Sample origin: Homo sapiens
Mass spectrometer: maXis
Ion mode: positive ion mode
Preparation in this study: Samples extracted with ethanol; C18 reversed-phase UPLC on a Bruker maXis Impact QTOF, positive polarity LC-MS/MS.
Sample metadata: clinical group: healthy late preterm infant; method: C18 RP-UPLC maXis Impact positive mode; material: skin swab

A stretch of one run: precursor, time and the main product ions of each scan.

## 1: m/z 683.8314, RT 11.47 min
117.092 50
157.105 22
175.135 33
186.124 27
233.176 35
313.201 30
331.210 30
351.225 31
365.137 24
366.139 24
380.248 78
380.748 27
389.254 88
409.268 87
409.773 53
429.280 26
438.291 93
438.790 49
439.293 26
447.297 100
467.311 79
467.814 51
468.313 22
496.330 90
496.836 47
505.338 76
525.349 55
525.853 38
554.372 30
554.871 30
563.380 80
564.386 24
621.420 52
679.463 80
680.468 28

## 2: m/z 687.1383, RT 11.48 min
117.092 3
175.135 2
186.125 2
203.095 1
233.178 1
313.199 2
331.209 1
351.228 2
371.242 1
380.249 4
380.748 2
389.254 4
409.270 4
409.767 2
438.287 4
438.792 3
447.295 4
467.311 5
467.814 3
496.330 5
496.835 2
505.334 5
506.341 1
525.353 3
525.857 1
554.379 1
554.875 1
563.382 4
564.388 1
583.897 1
621.423 4
622.422 1
679.465 6
680.465 2
687.138 100

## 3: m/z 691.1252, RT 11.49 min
687.139 16
687.472 100
687.808 72
688.141 32
688.478 10

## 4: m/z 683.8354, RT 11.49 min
117.093 34
157.106 30
175.134 39
186.124 35
233.178 24
313.202 28
331.213 24
351.226 28
365.140 22
371.243 44
380.245 67
380.748 25
389.255 73
390.257 28
409.271 53
409.773 32
438.291 68
438.791 28
439.294 24
447.295 70
448.295 19
467.311 100
467.812 43
496.331 62
496.835 50
505.337 74
525.352 50
525.854 27
554.372 28
563.379 53
583.395 25
583.899 25
621.422 71
622.422 31
679.464 66
680.469 42

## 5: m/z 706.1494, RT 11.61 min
115.077 6
174.076 5
175.132 3
186.124 6
203.097 4
313.205 3
322.203 4
365.138 62
366.140 15
389.247 5
438.280 4
438.790 5
447.291 5
467.301 7
496.331 9
505.340 5
525.354 7
563.379 8
679.460 5
706.147 100

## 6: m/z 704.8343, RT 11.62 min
117.092 13
174.073 9
175.134 11
244.171 6
313.195 5
351.222 6
365.139 100
366.138 13
389.250 9
409.264 9
438.289 8
438.794 11
447.291 10
448.298 6
467.310 9
496.340 9
505.335 16
621.422 12
679.460 8

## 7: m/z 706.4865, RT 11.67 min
99.083 2
117.092 3
157.106 2
175.134 2
215.146 2
313.201 2
313.703 2
331.205 2
365.138 20
366.143 4
371.241 2
379.239 2
380.246 3
389.252 3
409.273 7
409.773 2
438.285 4
438.784 3
447.296 4
448.300 2
467.305 5
467.811 5
496.330 3
496.832 4
505.331 3
506.342 2
525.354 3
525.858 3
554.368 2
554.877 3
563.382 5
583.395 2
621.410 3
622.428 2
679.470 3
706.484 100

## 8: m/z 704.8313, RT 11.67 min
117.089 17
175.133 18
186.124 7
197.117 7
233.173 8
244.167 8
365.138 100
366.141 15
371.241 9
379.242 10
380.242 14
380.746 10
389.255 12
409.266 29
409.765 17
410.273 8
438.291 26
438.795 13
447.293 22
467.311 24
467.815 15
496.329 16
496.834 12
505.336 14
525.350 31
525.854 14
554.373 14
563.371 21
564.383 9
583.895 10
621.421 16
622.440 9
679.458 24
680.464 9

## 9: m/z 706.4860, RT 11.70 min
115.075 1
117.091 2
175.133 2
186.123 2
313.196 2
331.208 1
351.226 1
365.139 12
366.138 3
371.244 2
380.248 4
380.751 1
389.254 3
409.269 5
409.771 3
438.289 5
438.791 4
447.292 5
448.299 2
467.309 3
467.812 2
495.326 1
496.329 4
496.834 3
505.337 4
525.353 3
525.855 3
554.378 3
554.876 2
563.379 4
612.421 1
621.424 4
622.424 1
679.465 4
680.466 2
706.485 100

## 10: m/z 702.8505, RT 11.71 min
117.090 37
157.103 23
175.134 24
186.125 45
215.145 34
313.201 37
322.203 24
331.207 24
342.218 29
351.229 28
365.137 83
371.244 29
380.245 50
380.748 22
389.253 58
409.267 79
409.768 31
437.282 22
438.288 100
438.789 24
439.291 23
447.292 75
467.308 72
467.812 59
468.316 26
496.330 77
496.834 44
497.335 29
505.342 51
525.350 40
525.852 41
554.363 33
563.378 30
621.416 51
679.463 50
680.464 25

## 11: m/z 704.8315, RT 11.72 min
117.092 29
157.122 21
175.136 31
186.125 25
215.146 20
313.203 41
331.209 20
342.223 23
351.227 25
365.139 100
366.140 28
371.245 22
380.250 62
380.749 22
389.253 68
409.266 71
409.771 46
438.287 56
438.789 18
447.295 73
467.311 68
467.811 30
496.332 67
496.829 30
505.334 45
525.354 54
525.854 26
554.381 32
563.380 55
621.422 54
622.418 19
679.470 53
680.451 18

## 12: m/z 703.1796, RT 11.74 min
117.092 52
157.104 18
175.132 28
186.125 26
233.176 23
313.199 25
342.225 21
351.230 37
365.138 66
371.239 25
380.250 55
380.748 29
389.253 56
400.271 18
409.268 90
409.769 43
438.291 93
438.789 60
447.298 69
448.293 21
467.312 100
467.813 39
496.331 64
496.839 29
505.333 54
524.352 19
525.351 54
525.854 34
554.373 39
554.874 23
563.378 48
583.398 22
621.423 64
622.420 23
679.460 68
680.463 23

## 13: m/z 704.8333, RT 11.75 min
117.093 32
157.106 22
157.123 27
175.133 35
186.124 45
215.146 19
273.187 23
313.198 21
331.215 28
351.228 34
365.137 100
366.139 27
380.244 42
389.254 68
409.266 64
409.769 31
438.291 88
438.792 32
447.296 56
448.297 18
467.312 82
467.816 31
496.332 51
496.834 34
505.337 66
525.351 60
525.856 29
554.370 27
554.874 29
563.377 45
564.384 19
583.399 19
583.896 19
621.419 41
679.464 59
680.469 24

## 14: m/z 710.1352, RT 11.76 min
365.139 12
706.148 10
706.485 100
706.820 99
707.154 56
707.487 27
707.818 8

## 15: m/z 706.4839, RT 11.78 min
117.093 2
175.133 1
186.126 1
233.175 1
313.197 1
342.222 1
351.225 2
365.138 5
366.139 1
371.246 1
380.247 3
380.749 1
389.252 3
409.268 5
409.769 2
438.290 4
438.789 2
447.297 4
467.308 4
467.812 2
496.331 4
496.834 2
505.338 3
525.356 3
525.855 2
554.365 2
554.874 1
563.379 3
583.393 1
612.421 1
621.420 3
622.425 1
679.465 3
680.461 1
706.485 100

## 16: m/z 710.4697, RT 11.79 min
365.136 14
706.487 16
706.819 100
707.154 75
707.489 35
707.823 10

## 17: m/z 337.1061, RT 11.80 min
335.186 12
337.106 100

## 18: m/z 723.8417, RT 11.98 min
174.072 54
215.144 64
233.173 39
342.220 49
380.248 49
389.263 49
409.275 39
438.286 96
438.794 76
447.299 48
467.308 64
496.327 100
505.354 44
525.858 83
554.873 37
583.393 40
621.424 52
679.458 59

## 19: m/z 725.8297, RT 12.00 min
117.091 2
273.190 2
313.200 2
371.238 2
380.248 4
409.265 2
438.291 3
438.789 2
447.289 2
467.310 4
496.333 4
505.328 2
525.352 3
554.376 3
554.881 2
563.373 2
621.415 3
679.453 3
725.832 100

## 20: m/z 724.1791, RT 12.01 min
157.102 52
203.095 41
233.175 48
261.135 47
371.237 53
380.246 58
409.268 100
447.292 69
466.304 48
467.308 84
496.329 59
505.333 82
525.358 45
554.875 52
583.392 61
612.400 43
621.423 62
679.464 46

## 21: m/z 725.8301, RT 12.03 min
117.094 2
290.154 2
331.207 1
351.220 2
371.243 2
380.245 2
380.742 1
409.264 3
409.770 3
429.291 2
438.289 4
438.797 2
445.274 1
447.297 3
467.314 3
467.820 1
496.341 3
496.829 3
497.322 2
506.336 2
524.342 1
525.356 2
525.853 2
554.876 2
563.381 2
621.418 3
679.454 3
725.830 100

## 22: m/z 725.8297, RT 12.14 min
175.134 1
337.107 1
380.246 2
389.252 1
409.267 2
409.767 1
438.289 1
438.790 1
447.293 1
467.305 2
496.325 1
496.830 1
505.340 1
525.353 1
525.861 1
554.369 1
563.380 1
621.411 1
622.417 1
661.453 1
679.458 1
724.250 1
725.829 100

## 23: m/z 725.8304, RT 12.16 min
226.951 3
252.874 3
306.902 1
313.200 1
320.863 2
380.242 1
388.851 2
389.251 1
409.262 1
409.769 1
438.289 1
438.787 1
456.835 1
467.306 1
496.332 2
525.361 1
621.420 1
706.143 2
706.484 1
706.816 1
725.829 100
